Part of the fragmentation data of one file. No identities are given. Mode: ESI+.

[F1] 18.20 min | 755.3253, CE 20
strong (>30%): 466.2340 642.2648
medium (5-30%): 70.0652 81.0749 339.1645 382.0676 511.8197 517.1829 520.9832 559.0092 600.0072 637.3082 726.7888
weak (<5%): 89.8804

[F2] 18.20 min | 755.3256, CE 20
strong (>30%): 466.2335 642.2656
medium (5-30%): 178.2256 283.7462 380.3296 387.9375 397.3820 414.4623 449.3316 517.1813 551.1165 591.6234 599.8503
weak (<5%): 194.8539 725.3953

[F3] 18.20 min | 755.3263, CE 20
strong (>30%): 466.2341 642.2665
medium (5-30%): 341.1499 517.1828
weak (<5%): 119.8453 175.2187 195.9170 209.1191 213.0128 267.0867 316.2915 369.0734 379.0367 386.7028 428.1989 437.9515 450.7755 479.3275 506.9839 526.0179 552.5829 587.7548 588.5178 616.4436 644.0817 665.9125 755.3355

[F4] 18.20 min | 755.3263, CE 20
strong (>30%): 466.2339 642.2665
medium (5-30%): 96.0598 173.1520 383.0718 517.1812
weak (<5%): 60.9632 123.0123 153.8258 171.9528 182.8634 203.1738 294.7845 330.7208 412.8944 419.1889 430.9458 542.2108

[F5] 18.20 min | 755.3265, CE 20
strong (>30%): 466.2349 642.2683
medium (5-30%): 252.9496 308.8166 517.1832
weak (<5%): 75.0372 82.9780 133.9460 141.8665 258.1604 276.0638 290.3065 291.6794 486.5223 631.9308 659.0016

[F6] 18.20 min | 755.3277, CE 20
strong (>30%): 466.2346 642.2662
medium (5-30%): 139.0179 217.0587 220.1817 417.6621 639.6465 675.1448
weak (<5%): 66.0721 379.8974

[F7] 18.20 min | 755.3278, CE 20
strong (>30%): 466.2339 642.2657
medium (5-30%): 58.9126 103.0076 105.9698 168.0889 172.1132 235.9697 242.2255 249.9052 296.8644 350.3331 416.1044 436.1366 462.9391 517.1843 541.8349 578.2025 605.0131 660.2008 711.7999
weak (<5%): 51.0623 57.9608 75.9748 157.1708 344.2422 566.8933 592.6581

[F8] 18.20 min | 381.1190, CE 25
strong (>30%): 205.0864
weak (<5%): 291.1026 309.1136

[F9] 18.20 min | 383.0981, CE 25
strong (>30%): 207.0656
weak (<5%): 207.1014 298.0617 336.8972 341.0915 360.0629 383.0994

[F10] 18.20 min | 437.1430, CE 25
strong (>30%): 261.1104
weak (<5%): 437.1446

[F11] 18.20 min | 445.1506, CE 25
strong (>30%): 288.0773 297.1017 385.1179 403.1284 404.0889 445.1501
medium (5-30%): 152.9863 170.9970 180.0347 209.0855 227.0960 228.0554 245.1066 246.0660 251.9682 269.1063 270.0665 281.1068 299.1174 300.0772 315.1119 316.0725 325.0970 328.0721 343.1076 346.0831 349.0958 405.0877

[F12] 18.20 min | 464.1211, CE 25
strong (>30%): 288.0771 404.0890
medium (5-30%): 228.0552 246.0677 251.9681 270.0667 274.0609 300.0773 316.0719 328.0720 344.0674 358.0841 405.0890 464.1232
weak (<5%): 95.1115 163.0012 170.0138 180.0345 186.9306 210.0451 227.0581 239.8257 245.0688 247.0633 310.0617 324.0769 451.7887

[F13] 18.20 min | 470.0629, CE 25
strong (>30%): 308.0459 336.0411
medium (5-30%): 178.2274 249.0315 250.0450 268.0515 293.1719 294.0302 294.1758 308.0252 326.0562 354.0503
weak (<5%): 99.8593 115.1284 115.9969 123.9012 139.1116 208.0650 211.9365 248.0342 265.1389 312.0420 344.4162 348.3223 360.0407 366.0527 424.0576 452.0528

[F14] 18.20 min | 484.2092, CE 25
strong (>30%): 308.1764
medium (5-30%): 484.2089
weak (<5%): 308.0616

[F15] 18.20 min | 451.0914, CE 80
strong (>30%): 56.9649 247.0641
medium (5-30%): 128.9858 129.9937 146.9963 148.0042 201.0587 219.0693 229.0540 231.0691 265.0742 275.0589
weak (<5%): 57.9724 84.9597 110.9753 111.9832 117.0698 172.9237 175.0428 190.9346 193.0535 203.0381 213.0589 217.0534 249.0799 250.7344 291.8808 308.3391

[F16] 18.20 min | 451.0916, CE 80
strong (>30%): 56.9649 265.0747
medium (5-30%): 128.9861 146.9965 148.0043 165.0071 219.0693 231.0694 237.0803 247.0643 249.0800 293.0699
weak (<5%): 79.0541 91.0541 105.0697 117.0698 129.9935 178.2273 193.0535 211.0637 217.0537 221.0847 229.0540 235.0639 267.0901 270.0803 275.0592 288.0905

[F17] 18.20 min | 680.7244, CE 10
strong (>30%): 680.7236
medium (5-30%): 248.2233 339.0416 352.2765 413.8215 520.9837 532.3799 594.4730 647.9911
weak (<5%): 93.9970 120.9488 127.8833 198.2486 206.2371 413.1579 633.5006

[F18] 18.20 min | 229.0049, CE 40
strong (>30%): 158.9880
medium (5-30%): 56.9649 88.9526 91.0543 115.9823 140.9776 168.9723 178.2264
weak (<5%): 55.0542 67.0543 70.0651 81.0699 84.9597 95.0854 105.0338 116.9661 117.0700 128.0619 129.0698 131.0855 141.0701 143.0857 145.1012 155.0854 159.9883 182.9991 190.9342

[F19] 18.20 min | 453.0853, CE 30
strong (>30%): 249.0579 277.1417 319.0632
medium (5-30%): 231.0474 277.0527 277.1779 291.0685 425.1105
weak (<5%): 159.1170 163.1331 193.0312 233.0627 235.0414 237.0211 251.0725 273.0573 287.0060 407.0987

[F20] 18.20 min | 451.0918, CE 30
strong (>30%): 275.1618 293.0696 317.0696 335.0802
medium (5-30%): 275.0590 311.0805 316.0856 358.0958
weak (<5%): 265.0747 275.1244 307.0853

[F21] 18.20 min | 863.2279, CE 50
strong (>30%): 247.0643 275.0592 317.0697
medium (5-30%): 193.0535 229.0537 257.0490 265.0747 289.0747 293.0700 307.0855 335.0815
weak (<5%): 63.9629 212.8936 219.0900 270.0790 273.0794 317.0475 339.0518 360.9538 421.8266 441.2972 539.4608 548.6452 548.9578 556.1169 601.8300 610.3389 694.0080

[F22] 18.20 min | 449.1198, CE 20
strong (>30%): 213.0550
medium (5-30%): 273.1685 389.0873
weak (<5%): 214.0584 272.1650

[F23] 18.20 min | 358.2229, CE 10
strong (>30%): 358.2228
weak (<5%): 317.0696

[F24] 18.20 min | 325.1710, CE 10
strong (>30%): 325.1711
weak (<5%): 325.0570

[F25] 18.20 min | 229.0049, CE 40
strong (>30%): 158.9881
medium (5-30%): 56.9649 115.9823 116.9662 140.9775 168.9724
weak (<5%): 55.0542 67.0542 81.0699 88.9526 91.0542 93.0699 95.0855 105.0699 129.0700 131.0855 141.0698 145.1013 155.0856 159.9883 182.9993

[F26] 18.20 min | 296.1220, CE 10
strong (>30%): 296.1219

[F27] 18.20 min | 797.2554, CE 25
strong (>30%): 317.0701 451.0917
medium (5-30%): 275.0594 293.0701 335.0806 347.0807 391.0706 433.0810

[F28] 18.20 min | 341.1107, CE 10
strong (>30%): 341.1107
medium (5-30%): 323.1000
weak (<5%): 276.9540 279.1100 299.0580 299.0918 300.0289 300.0538 300.0648 300.0949 301.0242 301.0571 313.0956 317.1022 318.0662 319.0337 319.0854 324.1030

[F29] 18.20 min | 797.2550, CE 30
strong (>30%): 317.0700
medium (5-30%): 275.0594 293.0699 335.0806 391.0707 433.0810 451.0917
weak (<5%): 333.0649 347.0806

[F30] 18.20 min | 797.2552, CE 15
strong (>30%): 391.0704 451.0917
medium (5-30%): 317.0699 433.0811
weak (<5%): 275.0597 335.0806 621.2226

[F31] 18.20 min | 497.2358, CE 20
strong (>30%): 497.2358
weak (<5%): 178.2279 321.1677 377.0906

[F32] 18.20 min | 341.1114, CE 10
strong (>30%): 341.1110
medium (5-30%): 323.1005
weak (<5%): 178.2262 279.1110

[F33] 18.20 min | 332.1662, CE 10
strong (>30%): 332.1662
weak (<5%): 218.0484 291.0317 305.0471

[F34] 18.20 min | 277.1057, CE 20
strong (>30%): 277.1055
medium (5-30%): 189.0438 207.0542 233.0701 249.0576 251.0826
weak (<5%): 123.0808 163.0282 205.0497 216.0348 231.0469 231.1384 231.1750 234.0455 235.1696 236.0608 241.1233 252.0564 253.8813 254.0714 259.1161 259.1330

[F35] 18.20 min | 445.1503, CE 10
strong (>30%): 404.0886 445.1500
medium (5-30%): 385.1176 403.1282
weak (<5%): 405.0875 422.0995 427.1514

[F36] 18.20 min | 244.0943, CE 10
strong (>30%): 244.0945
weak (<5%): 160.9642 177.9670 188.0650 191.1065 202.8952 202.9988 203.0381 204.0295 209.0555 209.1173 220.9059 221.0485 223.0728 225.1123 227.1277 232.0780 239.0591

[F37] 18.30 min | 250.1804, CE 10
strong (>30%): 250.1790
medium (5-30%): 58.0649 227.0211 227.0947
weak (<5%): 126.1485 165.1217 173.8557 189.9707 207.9820 209.0099 209.0480 222.0280 226.0180 226.9173 227.0349 232.1322

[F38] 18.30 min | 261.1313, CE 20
strong (>30%): 261.1313

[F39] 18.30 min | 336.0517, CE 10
strong (>30%): 213.0526
medium (5-30%): 293.0088 308.0456
weak (<5%): 160.0759 199.1904 295.0273 295.1230 313.0377 313.1325 318.1379

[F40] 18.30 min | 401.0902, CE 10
strong (>30%): 401.0903
medium (5-30%): 57.0707 89.9262 178.2271 209.0350 236.2064 263.9151 285.0791 297.0783 303.1512 305.1156 341.0681 341.0907 360.1180 378.0899 383.0793

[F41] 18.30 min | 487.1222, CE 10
strong (>30%): 235.0735 487.1218
weak (<5%): 50.0440 213.0916 227.8994 242.9926 287.1404 287.8312 298.0203 337.3889 376.0178 446.0987 465.2909 475.8311 477.9908

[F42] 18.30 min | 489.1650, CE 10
strong (>30%): 489.1651
medium (5-30%): 313.1342 331.1427
weak (<5%): 63.9029 76.9496 140.1811 142.8349 149.9253 177.0633 276.9289 296.9824 313.1134 391.7243 421.4597

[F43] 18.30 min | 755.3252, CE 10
strong (>30%): 642.2655
medium (5-30%): 465.7105 466.2337 616.9836 755.3239
weak (<5%): 102.8996 123.0741 160.1892 188.0969 232.2740 236.2498 248.3109 253.9483 330.2734 500.1905 574.7798 619.5613 659.2004 677.6491 724.5450

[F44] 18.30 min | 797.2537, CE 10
strong (>30%): 451.0919
medium (5-30%): 391.0710 451.1286 621.2217 797.2556
weak (<5%): 58.9127 62.9657 104.0173 145.8658 187.1837 237.0661 291.9597 299.2836 314.9769 317.0708 381.2232 387.6754 419.0277 420.0437 433.0819 585.7030

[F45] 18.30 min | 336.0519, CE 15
strong (>30%): 213.0526
medium (5-30%): 160.0760 249.0328 308.0466 313.1324
weak (<5%): 95.0370 149.0235 173.9187 187.0308 220.0981 295.0281 318.1378

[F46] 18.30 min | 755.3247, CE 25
strong (>30%): 466.2336
medium (5-30%): 341.1493 517.1836 642.2668
weak (<5%): 399.7735 442.8728 466.1946 641.2438

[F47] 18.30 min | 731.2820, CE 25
strong (>30%): 385.1172 403.1282
medium (5-30%): 471.1172 555.2496
weak (<5%): 55.0144 117.0171 182.8101 212.0404 225.2602 281.1075 292.0204 306.0564 325.0984 339.1114 391.9610 421.1392 459.1186 503.1975 539.7529 541.8265 669.7156 685.4562 694.2693 695.2553

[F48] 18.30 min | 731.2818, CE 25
strong (>30%): 385.1181 403.1285
medium (5-30%): 209.0853 227.0963 281.1066 297.1022 325.0968 339.1117 471.1174 555.2483
weak (<5%): 75.8913 112.8994 152.9863 194.1960 240.9078 245.1064 269.1060 287.1158 296.2667 299.1177 337.8816 407.1847 441.1072 441.3362 507.4019 570.1251 599.7167 726.2203

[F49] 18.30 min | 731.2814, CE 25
strong (>30%): 385.1176 403.1284
medium (5-30%): 227.0955 245.1069 269.1064 281.1066 297.1018 299.1169 315.1119 325.0967 343.1081 367.1060 462.7398 471.1187 555.2485
weak (<5%): 75.9264 222.9635 319.1737 349.0975 455.3087 499.5033

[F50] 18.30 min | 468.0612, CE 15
strong (>30%): 463.0549
medium (5-30%): 139.0757 357.0273 385.0233 403.0330 445.0442 468.0630
weak (<5%): 157.0859 165.0909 221.1537 239.1642 257.1747 305.0332 329.0337 334.0457 341.0329 352.0563 367.0114 427.0339 439.8437 463.1104

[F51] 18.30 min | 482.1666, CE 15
strong (>30%): 213.0914
medium (5-30%): 164.0378
weak (<5%): 122.0272 301.1811 306.1710 306.2066

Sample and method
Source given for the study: Homo sapiens
Project: Recurrent unidentified spectra of human urine (consensus spectra)
